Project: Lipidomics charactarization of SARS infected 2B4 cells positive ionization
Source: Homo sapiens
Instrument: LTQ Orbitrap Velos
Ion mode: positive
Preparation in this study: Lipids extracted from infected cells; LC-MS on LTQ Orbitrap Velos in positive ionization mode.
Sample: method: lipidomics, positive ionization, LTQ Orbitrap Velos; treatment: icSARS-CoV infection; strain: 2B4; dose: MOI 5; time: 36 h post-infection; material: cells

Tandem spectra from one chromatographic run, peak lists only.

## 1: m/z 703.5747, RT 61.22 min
<peaks>
#1 184.0354 | 100%
#2 339.3564 | 3%
#3 340.2913 | 4%
#4 364.2458 | 13%
#5 365.2358 | 11%
#6 685.6381 | 23%
</peaks>

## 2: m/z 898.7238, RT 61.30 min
<peaks>
#1 184.0288 | 100%
#2 599.6106 | 18%
#3 601.5128 | 14%
#4 616.6946 | 9%
#5 638.6501 | 10%
#6 839.6948 | 7%
#7 863.4608 | 16%
#8 880.9325 | 13%
#9 881.8133 | 37%
#10 898.7186 | 36%
</peaks>

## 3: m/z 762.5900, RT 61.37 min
<peaks>
#1 184.0086 | 100%
#2 185.0309 | 21%
#3 186.0068 | 7%
#4 577.5597 | 23%
#5 621.6285 | 15%
</peaks>

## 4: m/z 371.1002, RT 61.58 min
<peaks>
#1 91.0574 | 19%
#2 149.0447 | 5%
#3 266.9981 | 6%
#4 268.9784 | 9%
#5 281.0515 | 5%
#6 285.0092 | 100%
#7 299.0615 | 10%
#8 355.0691 | 9%
</peaks>

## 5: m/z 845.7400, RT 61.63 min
<peaks>
#1 184.0106 | 100%
#2 185.0164 | 20%
#3 185.9912 | 6%
#4 507.2467 | 3%
#5 660.6493 | 8%
#6 683.8328 | 6%
#7 704.7132 | 12%
#8 826.7523 | 15%
#9 827.7740 | 30%
</peaks>

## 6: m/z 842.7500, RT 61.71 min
<peaks>
#1 184.0731 | 100%
#2 185.0761 | 4%
#3 294.3143 | 10%
#4 300.1861 | 4%
#5 312.3259 | 24%
#6 364.0827 | 3%
#7 368.3894 | 15%
#8 380.2923 | 4%
#9 504.0122 | 3%
#10 662.6817 | 32%
</peaks>

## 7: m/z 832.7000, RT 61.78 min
<peaks>
#1 184.0120 | 100%
#2 185.0149 | 19%
#3 185.9998 | 4%
#4 575.5008 | 3%
#5 690.7160 | 4%
#6 691.7034 | 33%
#7 773.6280 | 4%
#8 814.7661 | 3%
</peaks>

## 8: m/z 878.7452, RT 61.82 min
<peaks>
#1 579.5133 | 70%
#2 603.5832 | 100%
#3 819.6746 | 18%
#4 861.7617 | 13%
</peaks>

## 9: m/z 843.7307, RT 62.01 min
<peaks>
#1 184.0109 | 100%
#2 185.0023 | 9%
#3 659.6473 | 3%
#4 703.7064 | 23%
#5 825.7810 | 15%
#6 826.7834 | 23%
</peaks>

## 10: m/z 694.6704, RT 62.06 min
<peaks>
#1 184.0730 | 100%
#2 185.0769 | 26%
#3 185.1993 | 5%
#4 186.0787 | 7%
#5 309.2779 | 35%
#6 311.2935 | 38%
#7 319.8018 | 5%
#8 380.0618 | 5%
#9 425.5157 | 5%
#10 676.6956 | 10%
</peaks>

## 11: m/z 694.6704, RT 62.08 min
<peaks>
#1 184.0012 | 27%
#2 185.0231 | 7%
#3 186.1371 | 4%
#4 309.3149 | 28%
#5 310.2404 | 6%
#6 311.2867 | 28%
#7 571.4960 | 5%
#8 658.6904 | 4%
#9 676.7310 | 100%
#10 677.6174 | 12%
</peaks>

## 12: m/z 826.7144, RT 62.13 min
<peaks>
#1 184.0152 | 8%
#2 525.4609 | 6%
#3 551.5387 | 100%
#4 552.5132 | 6%
#5 553.4688 | 65%
#6 627.5745 | 89%
#7 767.6534 | 63%
#8 768.6564 | 13%
#9 808.8564 | 6%
#10 809.7197 | 16%
</peaks>

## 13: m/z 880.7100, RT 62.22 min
<peaks>
#1 184.0355 | 100%
#2 579.5511 | 14%
#3 604.5880 | 7%
#4 605.6140 | 13%
#5 607.6266 | 8%
#6 739.7715 | 19%
#7 793.5975 | 8%
#8 820.8026 | 8%
#9 821.7090 | 25%
#10 863.8409 | 9%
</peaks>

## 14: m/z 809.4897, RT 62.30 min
<peaks>
#1 184.0103 | 20%
#2 339.9905 | 14%
#3 417.4536 | 49%
#4 435.4496 | 100%
#5 537.5275 | 6%
#6 625.6148 | 4%
#7 749.5540 | 28%
#8 750.5717 | 15%
#9 791.8736 | 7%
#10 792.5939 | 15%
</peaks>

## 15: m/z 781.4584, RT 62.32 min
<peaks>
#1 183.9839 | 14%
#2 389.3850 | 47%
#3 407.4031 | 100%
#4 640.6152 | 17%
#5 656.6748 | 32%
#6 657.7642 | 20%
#7 721.5250 | 34%
#8 722.5851 | 25%
#9 763.7887 | 17%
#10 764.6194 | 24%
</peaks>

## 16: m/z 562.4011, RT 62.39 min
<peaks>
#1 207.7929 | 7%
#2 256.2852 | 8%
#3 426.0629 | 6%
#4 506.5989 | 8%
#5 526.5641 | 16%
#6 527.4540 | 12%
#7 532.6738 | 7%
#8 535.1397 | 6%
#9 544.4386 | 100%
#10 545.4610 | 28%
</peaks>

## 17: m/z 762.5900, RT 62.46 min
<peaks>
#1 184.0271 | 100%
#2 185.0179 | 22%
#3 186.0080 | 9%
#4 577.5595 | 36%
#5 621.6632 | 8%
</peaks>

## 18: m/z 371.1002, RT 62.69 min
<peaks>
#1 91.0574 | 20%
#2 149.0446 | 5%
#3 266.9982 | 5%
#4 268.9784 | 10%
#5 281.0512 | 6%
#6 285.0093 | 100%
#7 299.0616 | 11%
#8 355.0685 | 4%
</peaks>

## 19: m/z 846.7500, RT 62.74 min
<peaks>
#1 184.0196 | 100%
#2 185.0025 | 11%
#3 575.6366 | 6%
#4 661.6880 | 20%
#5 705.7455 | 3%
#6 731.5955 | 3%
#7 787.5809 | 4%
#8 827.8243 | 5%
#9 828.7799 | 12%
</peaks>

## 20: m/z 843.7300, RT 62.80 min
<peaks>
#1 183.9756 | 100%
#2 459.2435 | 5%
#3 505.2328 | 12%
#4 658.6910 | 3%
#5 681.7045 | 3%
#6 825.7320 | 41%
</peaks>

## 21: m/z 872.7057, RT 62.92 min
<peaks>
#1 184.0126 | 100%
#2 575.5828 | 8%
#3 601.5737 | 6%
#4 612.7260 | 4%
#5 687.6715 | 18%
#6 757.5606 | 4%
#7 785.5850 | 4%
#8 813.6796 | 6%
#9 854.6859 | 6%
#10 855.8238 | 15%
</peaks>

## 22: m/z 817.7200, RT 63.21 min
<peaks>
#1 184.0453 | 100%
#2 184.9506 | 8%
#3 546.5982 | 5%
#4 576.5573 | 4%
#5 632.6750 | 10%
#6 676.7090 | 14%
#7 758.6224 | 6%
#8 759.6029 | 4%
#9 799.6785 | 17%
#10 800.7666 | 13%
</peaks>

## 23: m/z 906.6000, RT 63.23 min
<peaks>
#1 184.0125 | 49%
#2 311.3632 | 13%
#3 605.6096 | 11%
#4 607.5467 | 13%
#5 633.4631 | 9%
#6 646.5669 | 22%
#7 821.7037 | 16%
#8 847.7087 | 100%
#9 888.7612 | 9%
#10 889.7231 | 15%
</peaks>

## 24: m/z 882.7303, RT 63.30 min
<peaks>
#1 184.0171 | 100%
#2 283.1188 | 9%
#3 287.0335 | 7%
#4 622.5583 | 24%
#5 623.5748 | 10%
#6 741.7774 | 10%
#7 795.5717 | 17%
#8 823.6925 | 13%
#9 839.8483 | 9%
#10 864.9531 | 9%
</peaks>

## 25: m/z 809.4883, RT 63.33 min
<peaks>
#1 183.9967 | 17%
#2 339.9546 | 10%
#3 417.4293 | 45%
#4 435.4361 | 100%
#5 537.5787 | 6%
#6 684.6960 | 12%
#7 685.7784 | 9%
#8 749.5532 | 26%
#9 750.5735 | 13%
#10 792.5153 | 13%
</peaks>

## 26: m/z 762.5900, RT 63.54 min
<peaks>
#1 184.0188 | 100%
#2 184.9961 | 24%
#3 186.0067 | 9%
#4 577.5546 | 39%
#5 621.6190 | 4%
</peaks>

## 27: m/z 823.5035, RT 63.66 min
<peaks>
#1 184.0072 | 38%
#2 431.4850 | 59%
#3 449.4868 | 100%
#4 523.4953 | 17%
#5 524.5586 | 16%
#6 549.5482 | 34%
#7 550.5328 | 25%
#8 551.6261 | 37%
#9 552.5695 | 28%
#10 763.6090 | 16%
</peaks>

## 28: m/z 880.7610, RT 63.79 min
<peaks>
#1 579.5249 | 52%
#2 581.5197 | 14%
#3 605.6101 | 100%
#4 863.6586 | 15%
</peaks>

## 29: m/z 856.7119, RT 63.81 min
<peaks>
#1 184.0274 | 100%
#2 537.4972 | 13%
#3 554.4957 | 13%
#4 555.5106 | 12%
#5 580.6050 | 24%
#6 581.6058 | 30%
#7 715.7073 | 7%
#8 769.5309 | 15%
#9 797.7312 | 7%
#10 839.7709 | 12%
</peaks>

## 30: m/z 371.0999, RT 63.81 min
<peaks>
#1 91.0574 | 18%
#2 149.0444 | 3%
#3 266.9983 | 5%
#4 268.9780 | 9%
#5 281.0499 | 3%
#6 285.0091 | 100%
#7 299.0612 | 8%
#8 355.0691 | 19%
</peaks>

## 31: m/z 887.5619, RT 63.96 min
<peaks>
#1 184.0730 | 40%
#2 185.0766 | 8%
#3 265.0095 | 4%
#4 283.0184 | 100%
#5 605.5475 | 16%
</peaks>

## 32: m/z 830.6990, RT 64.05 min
<peaks>
#1 184.0281 | 100%
#2 521.4855 | 8%
#3 533.5355 | 3%
#4 559.5124 | 7%
#5 573.5501 | 4%
#6 575.5861 | 11%
#7 668.7003 | 7%
#8 689.7170 | 67%
#9 771.5994 | 7%
#10 813.7819 | 12%
</peaks>

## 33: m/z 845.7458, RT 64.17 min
<peaks>
#1 184.0061 | 100%
#2 184.9642 | 4%
#3 459.3151 | 3%
#4 507.3311 | 5%
#5 523.5707 | 3%
#6 660.6649 | 8%
#7 827.7675 | 20%
#8 828.7519 | 13%
#9 845.7484 | 11%
</peaks>

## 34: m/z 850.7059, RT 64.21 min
<peaks>
#1 549.4926 | 16%
#2 551.5602 | 76%
#3 563.5341 | 14%
#4 577.5893 | 100%
#5 579.6033 | 26%
#6 651.6080 | 12%
#7 791.7369 | 17%
#8 815.7934 | 16%
#9 832.4182 | 15%
#10 833.7547 | 40%
</peaks>

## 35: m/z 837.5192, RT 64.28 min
<peaks>
#1 340.0161 | 12%
#2 445.5077 | 59%
#3 463.5135 | 100%
#4 563.6145 | 5%
#5 565.5878 | 5%
#6 651.5968 | 5%
#7 652.6078 | 27%
#8 778.6946 | 21%
#9 819.9626 | 5%
#10 820.5980 | 8%
</peaks>

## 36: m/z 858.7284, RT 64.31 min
<peaks>
#1 184.0304 | 100%
#2 282.9807 | 12%
#3 577.5886 | 5%
#4 599.6124 | 5%
#5 673.5850 | 6%
#6 696.8139 | 5%
#7 717.7433 | 39%
#8 771.5396 | 5%
#9 840.9050 | 6%
#10 841.8809 | 7%
</peaks>

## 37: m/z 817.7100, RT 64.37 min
<peaks>
#1 184.0032 | 100%
#2 495.4222 | 19%
#3 496.4659 | 27%
#4 549.5091 | 11%
#5 550.5291 | 25%
#6 632.6870 | 18%
#7 758.6339 | 10%
#8 759.5547 | 9%
#9 799.7014 | 20%
#10 800.7581 | 30%
</peaks>

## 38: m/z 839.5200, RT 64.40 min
<peaks>
#1 445.4830 | 47%
#2 446.5106 | 51%
#3 447.4905 | 43%
#4 463.4815 | 89%
#5 464.4991 | 100%
#6 465.5046 | 91%
#7 654.5938 | 31%
#8 780.6848 | 31%
#9 821.6205 | 19%
#10 822.5339 | 24%
</peaks>

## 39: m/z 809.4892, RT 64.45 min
<peaks>
#1 183.9756 | 46%
#2 417.3946 | 25%
#3 435.5048 | 58%
#4 537.5149 | 28%
#5 538.4948 | 28%
#6 625.5495 | 15%
#7 626.5808 | 18%
#8 684.7563 | 26%
#9 749.5437 | 100%
#10 750.5344 | 75%
</peaks>

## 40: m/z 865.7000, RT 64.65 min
<peaks>
#1 95.0855 | 4%
#2 123.1170 | 3%
#3 149.1321 | 5%
#4 197.0806 | 100%
#5 198.0840 | 37%
#6 199.0856 | 6%
#7 682.6516 | 6%
#8 865.6965 | 74%
</peaks>

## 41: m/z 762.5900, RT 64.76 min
<peaks>
#1 184.0116 | 100%
#2 184.9949 | 27%
#3 186.0425 | 8%
#4 577.5597 | 60%
#5 621.6411 | 4%
</peaks>

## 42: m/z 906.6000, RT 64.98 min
<peaks>
#1 184.0757 | 15%
#2 311.2558 | 13%
#3 561.5189 | 87%
#4 635.6238 | 10%
#5 646.6066 | 14%
#6 649.5928 | 11%
#7 821.6406 | 13%
#8 847.7384 | 100%
#9 888.7961 | 12%
#10 889.7656 | 42%
</peaks>

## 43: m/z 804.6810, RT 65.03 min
<peaks>
#1 183.9946 | 100%
#2 420.3688 | 5%
#3 533.4714 | 11%
#4 547.4768 | 7%
#5 549.5744 | 4%
#6 605.6019 | 63%
#7 619.6458 | 11%
#8 745.5350 | 14%
#9 786.7039 | 13%
#10 787.6677 | 6%
</peaks>

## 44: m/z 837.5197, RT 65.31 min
<peaks>
#1 340.0010 | 11%
#2 445.4745 | 52%
#3 463.4865 | 100%
#4 563.6036 | 9%
#5 565.5408 | 11%
#6 651.5593 | 8%
#7 652.5901 | 45%
#8 777.6904 | 9%
#9 778.7109 | 32%
#10 820.6140 | 11%
</peaks>

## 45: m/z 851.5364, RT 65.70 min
<peaks>
#1 477.5354 | 30%
#2 550.5652 | 41%
#3 551.6237 | 97%
#4 552.5349 | 51%
#5 577.5728 | 100%
#6 578.5654 | 74%
#7 579.6015 | 47%
#8 594.5955 | 26%
#9 597.6330 | 28%
#10 833.9566 | 41%
</peaks>

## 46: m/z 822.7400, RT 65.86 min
<peaks>
#1 521.5142 | 35%
#2 522.5156 | 100%
#3 523.5031 | 95%
#4 549.5396 | 60%
#5 550.5405 | 79%
#6 551.5261 | 93%
#7 576.5557 | 55%
#8 577.5501 | 74%
#9 605.5828 | 21%
#10 805.7621 | 41%
</peaks>

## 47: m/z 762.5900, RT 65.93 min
<peaks>
#1 184.0298 | 100%
#2 185.0373 | 22%
#3 186.0192 | 9%
#4 577.5593 | 55%
</peaks>

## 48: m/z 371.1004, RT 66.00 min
<peaks>
#1 91.0574 | 17%
#2 111.0440 | 4%
#3 266.9985 | 5%
#4 268.9783 | 7%
#5 281.0515 | 3%
#6 285.0091 | 100%
#7 299.0612 | 6%
#8 355.0693 | 41%
</peaks>

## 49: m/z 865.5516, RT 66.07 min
<peaks>
#1 340.0083 | 11%
#2 473.5383 | 59%
#3 491.5271 | 100%
#4 806.8329 | 6%
#5 848.4602 | 16%
</peaks>

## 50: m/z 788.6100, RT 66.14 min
<peaks>
#1 184.0381 | 100%
#2 185.0067 | 5%
#3 603.5861 | 55%
#4 647.6299 | 4%
#5 729.6417 | 4%
#6 770.5375 | 4%
</peaks>

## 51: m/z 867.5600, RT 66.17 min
<peaks>
#1 473.5511 | 50%
#2 474.5741 | 28%
#3 475.5346 | 56%
#4 491.5374 | 71%
#5 492.5582 | 46%
#6 493.5638 | 100%
#7 782.6319 | 49%
#8 808.8048 | 35%
#9 849.5795 | 14%
#10 850.6000 | 23%
</peaks>

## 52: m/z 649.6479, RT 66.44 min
<peaks>
#1 169.1285 | 32%
#2 211.1487 | 38%
#3 225.2181 | 39%
#4 239.2279 | 49%
#5 253.1673 | 37%
#6 297.2779 | 43%
#7 337.3276 | 53%
#8 375.4138 | 74%
#9 393.4160 | 100%
#10 631.6597 | 36%
</peaks>

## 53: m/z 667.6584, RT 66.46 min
<peaks>
#1 283.2181 | 54%
#2 309.2750 | 23%
#3 310.2469 | 35%
#4 311.3208 | 23%
#5 543.4849 | 24%
#6 544.5461 | 34%
#7 611.4832 | 26%
#8 649.5930 | 100%
#9 650.5622 | 27%
#10 658.9030 | 22%
</peaks>

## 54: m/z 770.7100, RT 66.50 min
<peaks>
#1 184.0186 | 26%
#2 495.4824 | 23%
#3 496.4606 | 64%
#4 497.4717 | 76%
#5 523.5128 | 22%
#6 524.5157 | 80%
#7 525.5070 | 100%
#8 552.5713 | 16%
#9 553.5337 | 28%
#10 629.5842 | 25%
</peaks>

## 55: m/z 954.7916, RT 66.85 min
<peaks>
#1 351.2292 | 20%
#2 352.2359 | 10%
#3 603.5358 | 16%
#4 604.5339 | 36%
#5 625.5168 | 21%
#6 626.5182 | 39%
#7 649.5148 | 12%
#8 650.5188 | 33%
#9 671.4963 | 32%
#10 672.5046 | 100%
</peaks>

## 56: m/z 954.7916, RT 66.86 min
<peaks>
#1 351.2314 | 5%
#2 604.7010 | 6%
#3 609.5378 | 36%
#4 625.5671 | 30%
#5 626.5672 | 53%
#6 650.6595 | 5%
#7 671.5790 | 46%
#8 672.5626 | 100%
#9 697.6571 | 29%
#10 937.8366 | 22%
</peaks>

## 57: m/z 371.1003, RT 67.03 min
<peaks>
#1 91.0573 | 16%
#2 111.0438 | 4%
#3 266.9985 | 5%
#4 268.9780 | 8%
#5 281.0494 | 4%
#6 285.0089 | 100%
#7 299.0615 | 6%
#8 355.0691 | 19%
</peaks>

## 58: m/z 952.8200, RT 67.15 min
<peaks>
#1 603.5851 | 9%
#2 604.5953 | 23%
#3 605.6069 | 22%
#4 651.6027 | 8%
#5 652.6027 | 28%
#6 653.6103 | 36%
#7 917.8773 | 5%
#8 935.8648 | 100%
#9 936.7977 | 4%
</peaks>

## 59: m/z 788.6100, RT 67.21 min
<peaks>
#1 184.0135 | 100%
#2 184.9894 | 5%
#3 531.4668 | 6%
#4 545.4800 | 4%
#5 559.5028 | 7%
#6 603.5620 | 57%
#7 647.7319 | 4%
#8 729.6266 | 4%
#9 770.7972 | 4%
</peaks>

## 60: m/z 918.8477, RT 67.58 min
<peaks>
#1 586.6661 | 7%
#2 635.6441 | 5%
#3 636.6295 | 14%
#4 650.6169 | 5%
#5 661.6600 | 6%
#6 662.6345 | 12%
#7 782.6415 | 47%
#8 900.9984 | 5%
#9 901.8300 | 5%
#10 918.8383 | 100%
</peaks>

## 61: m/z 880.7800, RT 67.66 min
<peaks>
#1 535.5685 | 47%
#2 597.5507 | 100%
#3 598.5388 | 75%
#4 599.5453 | 39%
#5 600.5565 | 24%
#6 623.5671 | 47%
#7 624.5530 | 34%
#8 625.5687 | 38%
#9 626.5967 | 34%
#10 863.8419 | 23%
</peaks>

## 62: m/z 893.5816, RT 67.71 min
<peaks>
#1 339.9713 | 11%
#2 501.5552 | 69%
#3 519.5773 | 100%
#4 875.9713 | 5%
#5 876.6602 | 7%
</peaks>

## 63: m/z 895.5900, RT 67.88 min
<peaks>
#1 501.5676 | 52%
#2 502.5727 | 37%
#3 503.5614 | 62%
#4 519.5663 | 65%
#5 520.5793 | 49%
#6 521.5985 | 100%
#7 612.5589 | 24%
#8 613.6059 | 15%
#9 877.7166 | 15%
#10 878.6825 | 19%
</peaks>

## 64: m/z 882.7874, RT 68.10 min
<peaks>
#1 184.0731 | 100%
#2 185.0746 | 5%
#3 283.0184 | 20%
#4 286.9891 | 11%
#5 318.9392 | 5%
#6 331.9506 | 4%
#7 508.0157 | 4%
#8 562.4302 | 4%
#9 635.9316 | 5%
#10 808.3480 | 4%
</peaks>

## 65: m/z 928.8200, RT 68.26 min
<peaks>
#1 577.5531 | 6%
#2 578.5618 | 19%
#3 579.5856 | 17%
#4 627.6176 | 5%
#5 628.5919 | 12%
#6 629.5997 | 15%
#7 654.6031 | 11%
#8 655.6194 | 15%
#9 893.8681 | 6%
#10 911.8743 | 100%
</peaks>

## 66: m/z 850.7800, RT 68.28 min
<peaks>
#1 549.5257 | 25%
#2 550.5475 | 37%
#3 551.5359 | 72%
#4 552.5281 | 35%
#5 553.5417 | 33%
#6 576.5349 | 50%
#7 577.5480 | 100%
#8 578.5440 | 34%
#9 579.5453 | 43%
#10 833.7617 | 21%
</peaks>

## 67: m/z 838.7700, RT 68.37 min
<peaks>
#1 538.5529 | 45%
#2 539.5582 | 41%
#3 551.5594 | 29%
#4 552.5447 | 36%
#5 553.5628 | 33%
#6 563.5632 | 27%
#7 564.5582 | 95%
#8 565.5622 | 100%
#9 578.5787 | 33%
#10 579.5750 | 37%
</peaks>

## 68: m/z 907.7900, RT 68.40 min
<peaks>
#1 184.0734 | 27%
#2 283.0183 | 100%
#3 286.9902 | 46%
#4 287.7037 | 20%
#5 293.2260 | 34%
#6 311.2373 | 97%
#7 579.5275 | 24%
#8 603.5328 | 78%
#9 625.5172 | 88%
#10 798.4427 | 19%
</peaks>

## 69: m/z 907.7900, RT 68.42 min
<peaks>
#1 311.1995 | 14%
#2 579.6113 | 30%
#3 603.6523 | 8%
#4 623.5949 | 19%
#5 624.8211 | 7%
#6 625.5844 | 100%
#7 647.5806 | 21%
#8 649.6965 | 7%
#9 650.6055 | 19%
#10 651.5766 | 21%
</peaks>

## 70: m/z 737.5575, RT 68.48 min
<peaks>
#1 263.2104 | 100%
#2 466.4412 | 27%
#3 475.3549 | 31%
#4 519.3918 | 31%
#5 613.7303 | 38%
#6 663.5772 | 27%
#7 704.5042 | 58%
#8 719.0470 | 35%
#9 719.8604 | 51%
#10 720.6939 | 33%
</peaks>

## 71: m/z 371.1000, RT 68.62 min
<peaks>
#1 91.0574 | 18%
#2 149.0450 | 4%
#3 266.9990 | 4%
#4 268.9775 | 10%
#5 281.0505 | 5%
#6 285.0090 | 100%
#7 299.0605 | 7%
#8 355.0693 | 23%
</peaks>

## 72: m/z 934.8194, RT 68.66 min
<peaks>
#1 589.5974 | 63%
#2 626.5917 | 38%
#3 630.6862 | 20%
#4 635.6247 | 25%
#5 649.5771 | 33%
#6 650.5958 | 31%
#7 651.6724 | 79%
#8 652.5596 | 90%
#9 674.5998 | 52%
#10 917.8541 | 100%
</peaks>

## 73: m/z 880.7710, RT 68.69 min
<peaks>
#1 577.5712 | 14%
#2 579.5829 | 21%
#3 580.5848 | 24%
#4 581.5713 | 16%
#5 599.5523 | 100%
#6 606.5783 | 10%
#7 607.6042 | 8%
#8 623.5541 | 50%
#9 625.5551 | 46%
#10 863.9254 | 10%
</peaks>

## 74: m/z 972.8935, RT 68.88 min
<peaks>
#1 437.4217 | 7%
#2 629.7620 | 7%
#3 630.9008 | 9%
#4 640.8314 | 7%
#5 648.8373 | 12%
#6 676.6605 | 9%
#7 688.7186 | 7%
#8 690.7225 | 13%
#9 955.9148 | 17%
#10 972.9031 | 100%
</peaks>

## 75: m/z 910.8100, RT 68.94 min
<peaks>
#1 283.0415 | 20%
#2 580.6136 | 15%
#3 626.5940 | 31%
#4 627.5959 | 32%
#5 628.6094 | 32%
#6 649.6567 | 15%
#7 650.6106 | 100%
#8 654.7050 | 18%
#9 892.7400 | 15%
#10 893.8425 | 15%
</peaks>

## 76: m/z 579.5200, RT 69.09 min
<peaks>
#1 239.2061 | 77%
#2 240.2022 | 49%
#3 247.2268 | 21%
#4 248.2340 | 27%
#5 265.2294 | 78%
#6 266.2390 | 100%
#7 267.2435 | 56%
#8 314.2599 | 23%
#9 322.2832 | 24%
#10 505.6021 | 18%
</peaks>

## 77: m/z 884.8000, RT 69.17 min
<peaks>
#1 184.0731 | 100%
#2 192.8210 | 6%
#3 283.0195 | 14%
#4 289.2809 | 6%
#5 360.1960 | 5%
#6 380.0372 | 6%
#7 411.7162 | 5%
#8 510.0555 | 6%
#9 579.5258 | 7%
#10 646.4858 | 6%
</peaks>

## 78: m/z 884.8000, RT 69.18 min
<peaks>
#1 537.6028 | 27%
#2 538.5865 | 68%
#3 539.5754 | 67%
#4 600.5649 | 23%
#5 601.5706 | 34%
#6 625.5903 | 14%
#7 626.6310 | 25%
#8 627.5883 | 40%
#9 867.8677 | 100%
#10 884.8107 | 40%
</peaks>

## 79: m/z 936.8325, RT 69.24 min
<peaks>
#1 589.6371 | 39%
#2 591.5837 | 14%
#3 606.6847 | 15%
#4 637.6563 | 28%
#5 651.6840 | 23%
#6 652.5970 | 16%
#7 653.5704 | 15%
#8 654.6320 | 16%
#9 676.6790 | 26%
#10 919.8710 | 100%
</peaks>

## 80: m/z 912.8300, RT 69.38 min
<peaks>
#1 283.0102 | 22%
#2 627.5566 | 36%
#3 628.6188 | 100%
#4 629.6854 | 14%
#5 630.6505 | 35%
#6 631.5804 | 14%
#7 652.5850 | 62%
#8 656.6884 | 18%
#9 894.8391 | 83%
#10 895.8396 | 71%
</peaks>

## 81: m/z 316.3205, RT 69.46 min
<peaks>
#1 99.1373 | 5%
#2 106.1139 | 100%
#3 121.9828 | 11%
#4 168.1274 | 6%
#5 256.2085 | 22%
#6 270.2881 | 21%
#7 280.3106 | 20%
#8 281.2363 | 12%
#9 298.1994 | 85%
#10 299.1985 | 11%
</peaks>

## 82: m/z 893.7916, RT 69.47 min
<peaks>
#1 313.2406 | 14%
#2 563.5874 | 100%
#3 592.6028 | 8%
#4 593.5890 | 12%
#5 594.6017 | 9%
#6 611.5911 | 46%
#7 637.6198 | 7%
#8 651.6034 | 25%
#9 653.5944 | 17%
#10 875.8540 | 9%
</peaks>

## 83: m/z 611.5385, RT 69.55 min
<peaks>
#1 225.1585 | 26%
#2 263.2889 | 21%
#3 281.2296 | 77%
#4 295.2331 | 100%
#5 313.3080 | 22%
#6 351.3598 | 17%
#7 355.0440 | 27%
#8 356.0718 | 29%
#9 369.2699 | 81%
#10 371.2795 | 42%
</peaks>

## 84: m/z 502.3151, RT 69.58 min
<peaks>
#1 264.2950 | 3%
#2 361.2537 | 14%
#3 415.2283 | 4%
#4 484.4195 | 11%
#5 485.3483 | 100%
</peaks>

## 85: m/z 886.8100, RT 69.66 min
<peaks>
#1 282.9778 | 5%
#2 537.5665 | 8%
#3 538.5826 | 27%
#4 539.5775 | 19%
#5 587.6709 | 6%
#6 612.6000 | 11%
#7 613.5560 | 12%
#8 627.6040 | 6%
#9 869.0133 | 9%
#10 869.8681 | 100%
</peaks>

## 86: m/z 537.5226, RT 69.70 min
<peaks>
#1 155.1087 | 21%
#2 225.1658 | 46%
#3 239.1960 | 22%
#4 263.2616 | 21%
#5 281.2678 | 97%
#6 297.2613 | 26%
#7 308.2985 | 18%
#8 504.1877 | 24%
#9 520.1193 | 100%
#10 521.2143 | 18%
</peaks>

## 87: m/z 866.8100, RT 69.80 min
<peaks>
#1 564.5772 | 32%
#2 565.5714 | 50%
#3 566.5919 | 60%
#4 567.5820 | 67%
#5 578.5849 | 59%
#6 579.5968 | 72%
#7 591.6113 | 22%
#8 592.6274 | 82%
#9 593.6190 | 100%
#10 849.9308 | 28%
</peaks>

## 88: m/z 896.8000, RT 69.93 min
<peaks>
#1 551.6007 | 100%
#2 599.6035 | 6%
#3 611.5059 | 10%
#4 612.5457 | 7%
#5 613.5633 | 11%
#6 614.5723 | 17%
#7 623.5967 | 13%
#8 625.5682 | 15%
#9 639.5873 | 10%
#10 879.9069 | 47%
</peaks>

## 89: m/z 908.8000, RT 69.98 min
<peaks>
#1 578.6732 | 86%
#2 580.6457 | 65%
#3 606.6821 | 59%
#4 607.6235 | 100%
#5 608.6052 | 97%
#6 609.6279 | 52%
#7 623.6154 | 51%
#8 626.6078 | 51%
#9 651.6090 | 55%
#10 891.8674 | 79%
</peaks>

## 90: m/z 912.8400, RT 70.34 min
<peaks>
#1 283.0538 | 36%
#2 626.6728 | 42%
#3 627.6373 | 94%
#4 628.5961 | 86%
#5 629.5949 | 100%
#6 630.6102 | 74%
#7 651.6921 | 20%
#8 652.6578 | 85%
#9 655.6682 | 20%
#10 895.9408 | 74%
</peaks>

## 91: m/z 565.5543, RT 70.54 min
<peaks>
#1 155.0856 | 38%
#2 169.1278 | 41%
#3 183.1192 | 36%
#4 225.1914 | 45%
#5 239.1702 | 65%
#6 253.2700 | 93%
#7 281.2610 | 97%
#8 291.2602 | 50%
#9 297.2570 | 36%
#10 309.2878 | 100%
</peaks>

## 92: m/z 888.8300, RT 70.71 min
<peaks>
#1 184.0726 | 19%
#2 209.2165 | 6%
#3 236.0305 | 13%
#4 283.0185 | 100%
#5 284.0214 | 13%
#6 461.3233 | 7%
#7 549.1796 | 6%
#8 606.5508 | 22%
#9 866.9171 | 6%
#10 886.0149 | 6%
</peaks>

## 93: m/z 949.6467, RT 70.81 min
<peaks>
#1 339.9894 | 15%
#2 557.6195 | 88%
#3 575.6295 | 100%
#4 619.3606 | 5%
#5 653.7430 | 8%
#6 665.7685 | 5%
#7 667.6562 | 12%
#8 693.6331 | 7%
#9 931.7585 | 6%
#10 932.7438 | 10%
</peaks>

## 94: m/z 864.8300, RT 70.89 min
<peaks>
#1 551.6586 | 18%
#2 563.5754 | 37%
#3 564.5785 | 27%
#4 565.5854 | 81%
#5 577.6160 | 50%
#6 579.6028 | 23%
#7 590.6723 | 20%
#8 591.6281 | 100%
#9 605.6622 | 12%
#10 847.8660 | 58%
</peaks>

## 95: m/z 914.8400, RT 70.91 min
<peaks>
#1 283.0689 | 17%
#2 565.6784 | 19%
#3 587.6624 | 20%
#4 629.6252 | 25%
#5 630.6263 | 36%
#6 632.7620 | 29%
#7 654.6705 | 36%
#8 659.6622 | 26%
#9 897.0861 | 56%
#10 897.9915 | 100%
</peaks>

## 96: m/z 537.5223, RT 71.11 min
<peaks>
#1 127.0480 | 16%
#2 141.0511 | 18%
#3 155.0843 | 24%
#4 169.0995 | 18%
#5 225.1591 | 47%
#6 239.1667 | 15%
#7 263.1956 | 25%
#8 281.1858 | 100%
#9 297.2427 | 31%
#10 520.0282 | 45%
</peaks>

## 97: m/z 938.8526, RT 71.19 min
<peaks>
#1 599.5715 | 31%
#2 600.6682 | 62%
#3 627.6199 | 39%
#4 628.6913 | 70%
#5 653.6644 | 31%
#6 654.6518 | 61%
#7 655.6476 | 48%
#8 656.7110 | 100%
#9 681.6775 | 26%
#10 682.6635 | 68%
</peaks>

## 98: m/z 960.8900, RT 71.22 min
<peaks>
#1 577.5954 | 16%
#2 604.6144 | 40%
#3 605.6135 | 36%
#4 632.6426 | 24%
#5 633.6571 | 22%
#6 659.6777 | 26%
#7 660.6860 | 82%
#8 661.6795 | 100%
#9 687.7368 | 16%
#10 943.9518 | 63%
</peaks>

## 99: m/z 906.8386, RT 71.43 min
<peaks>
#1 523.5127 | 22%
#2 551.5453 | 33%
#3 577.5880 | 17%
#4 579.5923 | 32%
#5 605.6193 | 100%
#6 606.7422 | 4%
#7 607.6559 | 34%
#8 633.6406 | 92%
#9 661.6906 | 23%
#10 889.9155 | 20%
</peaks>

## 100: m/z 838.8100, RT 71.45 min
<peaks>
#1 537.5669 | 16%
#2 538.5632 | 11%
#3 539.6151 | 14%
#4 551.6052 | 44%
#5 564.6031 | 32%
#6 565.5641 | 100%
#7 579.5874 | 14%
#8 653.6078 | 76%
#9 779.7279 | 10%
#10 821.8834 | 14%
</peaks>

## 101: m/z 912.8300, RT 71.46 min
<peaks>
#1 184.0733 | 44%
#2 283.0184 | 100%
#3 284.0219 | 26%
#4 602.5092 | 15%
#5 606.5506 | 36%
#6 627.5265 | 15%
#7 628.5411 | 29%
#8 630.5558 | 15%
#9 634.5830 | 17%
#10 656.5690 | 27%
</peaks>

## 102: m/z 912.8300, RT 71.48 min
<peaks>
#1 600.5865 | 14%
#2 602.6608 | 22%
#3 606.6801 | 16%
#4 627.5651 | 47%
#5 628.5496 | 100%
#6 629.5734 | 17%
#7 630.6462 | 37%
#8 652.6326 | 42%
#9 655.5566 | 26%
#10 656.5896 | 66%
</peaks>

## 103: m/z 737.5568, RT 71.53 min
<peaks>
#1 263.3079 | 100%
#2 475.3893 | 43%
#3 591.7111 | 19%
#4 597.6758 | 17%
#5 601.5781 | 19%
#6 613.6895 | 30%
#7 632.6299 | 15%
#8 663.6420 | 25%
#9 719.3840 | 37%
#10 720.3134 | 38%
</peaks>

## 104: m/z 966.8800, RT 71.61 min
<peaks>
#1 619.6751 | 21%
#2 620.6328 | 17%
#3 621.7208 | 16%
#4 625.6116 | 7%
#5 638.0150 | 5%
#6 639.6904 | 9%
#7 667.5913 | 6%
#8 881.7380 | 6%
#9 949.0376 | 9%
#10 949.9341 | 100%
</peaks>

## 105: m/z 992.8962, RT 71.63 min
<peaks>
#1 624.7206 | 3%
#2 625.8380 | 4%
#3 645.6904 | 33%
#4 647.7330 | 7%
#5 651.5737 | 5%
#6 693.6855 | 8%
#7 721.7386 | 5%
#8 907.5772 | 5%
#9 974.8336 | 6%
#10 975.9649 | 100%
</peaks>

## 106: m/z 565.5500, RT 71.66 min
<peaks>
#1 141.0475 | 19%
#2 155.0983 | 24%
#3 169.1549 | 34%
#4 183.1392 | 23%
#5 225.2666 | 19%
#6 239.2498 | 30%
#7 253.2528 | 55%
#8 281.2949 | 52%
#9 297.2631 | 38%
#10 309.3135 | 100%
</peaks>

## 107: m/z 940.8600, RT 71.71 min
<peaks>
#1 591.6320 | 9%
#2 593.7661 | 16%
#3 594.7129 | 18%
#4 595.7618 | 27%
#5 654.8091 | 12%
#6 655.6550 | 8%
#7 656.6156 | 8%
#8 657.6641 | 11%
#9 922.5674 | 18%
#10 924.0024 | 100%
</peaks>

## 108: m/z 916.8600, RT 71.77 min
<peaks>
#1 520.5383 | 24%
#2 603.7096 | 27%
#3 604.6307 | 48%
#4 617.6612 | 100%
#5 632.7468 | 33%
#6 633.6034 | 50%
#7 634.5831 | 68%
#8 858.6896 | 30%
#9 898.9404 | 97%
#10 899.9664 | 75%
</peaks>

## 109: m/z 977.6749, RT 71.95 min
<peaks>
#1 340.0606 | 8%
#2 585.6663 | 67%
#3 597.5809 | 4%
#4 603.7015 | 100%
#5 611.6681 | 7%
#6 695.7479 | 6%
#7 709.6908 | 6%
#8 721.7897 | 4%
#9 959.5963 | 6%
#10 960.7286 | 9%
</peaks>

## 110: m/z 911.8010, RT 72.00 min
<peaks>
#1 282.9792 | 8%
#2 599.5674 | 18%
#3 601.6440 | 6%
#4 605.6828 | 9%
#5 607.7328 | 5%
#6 627.5706 | 100%
#7 629.6155 | 49%
#8 650.6089 | 3%
#9 651.6041 | 27%
#10 655.6142 | 21%
</peaks>

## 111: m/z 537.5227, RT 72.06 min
<peaks>
#1 141.0565 | 20%
#2 155.1001 | 18%
#3 169.1383 | 19%
#4 225.2063 | 36%
#5 263.2231 | 23%
#6 281.2350 | 100%
#7 297.2761 | 27%
#8 504.1223 | 20%
#9 520.0490 | 81%
#10 521.2190 | 17%
</peaks>

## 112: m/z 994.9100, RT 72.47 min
<peaks>
#1 626.5103 | 28%
#2 645.7781 | 12%
#3 647.7346 | 20%
#4 648.7748 | 60%
#5 649.7474 | 55%
#6 709.6706 | 12%
#7 710.7182 | 22%
#8 909.9279 | 14%
#9 910.6160 | 13%
#10 978.0159 | 100%
</peaks>

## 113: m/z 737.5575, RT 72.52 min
<peaks>
#1 263.2870 | 100%
#2 369.2992 | 23%
#3 425.4699 | 24%
#4 475.3735 | 62%
#5 520.3727 | 15%
#6 601.6399 | 36%
#7 663.5381 | 30%
#8 719.6055 | 32%
#9 720.5501 | 18%
#10 728.8221 | 27%
</peaks>

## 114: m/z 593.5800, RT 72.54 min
<peaks>
#1 169.1694 | 23%
#2 197.1509 | 20%
#3 253.3149 | 28%
#4 267.2972 | 19%
#5 281.3451 | 24%
#6 309.3732 | 100%
#7 324.3859 | 24%
#8 337.4104 | 23%
#9 575.6379 | 35%
#10 585.0017 | 57%
</peaks>

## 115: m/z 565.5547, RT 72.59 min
<peaks>
#1 127.0340 | 18%
#2 141.1043 | 26%
#3 155.1054 | 36%
#4 169.1900 | 31%
#5 183.1569 | 41%
#6 253.1771 | 60%
#7 281.2495 | 31%
#8 291.2654 | 40%
#9 297.3219 | 59%
#10 309.2797 | 100%
</peaks>

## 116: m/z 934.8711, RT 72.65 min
<peaks>
#1 549.5583 | 12%
#2 551.5879 | 54%
#3 577.5865 | 17%
#4 579.6406 | 16%
#5 605.6561 | 10%
#6 633.6705 | 32%
#7 635.6859 | 25%
#8 661.7144 | 100%
#9 689.7183 | 19%
#10 917.9393 | 14%
</peaks>

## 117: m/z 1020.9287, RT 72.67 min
<peaks>
#1 651.3866 | 4%
#2 652.3682 | 3%
#3 663.7567 | 21%
#4 673.7568 | 45%
#5 674.6780 | 4%
#6 675.7689 | 4%
#7 721.7284 | 20%
#8 738.7156 | 4%
#9 1003.4666 | 4%
#10 1004.0669 | 100%
</peaks>

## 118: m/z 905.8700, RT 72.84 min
<peaks>
#1 577.5702 | 7%
#2 578.5502 | 17%
#3 603.6964 | 39%
#4 604.6564 | 79%
#5 605.5884 | 55%
#6 606.6976 | 100%
#7 632.8165 | 17%
#8 645.6331 | 21%
#9 820.6935 | 7%
#10 888.8890 | 30%
</peaks>
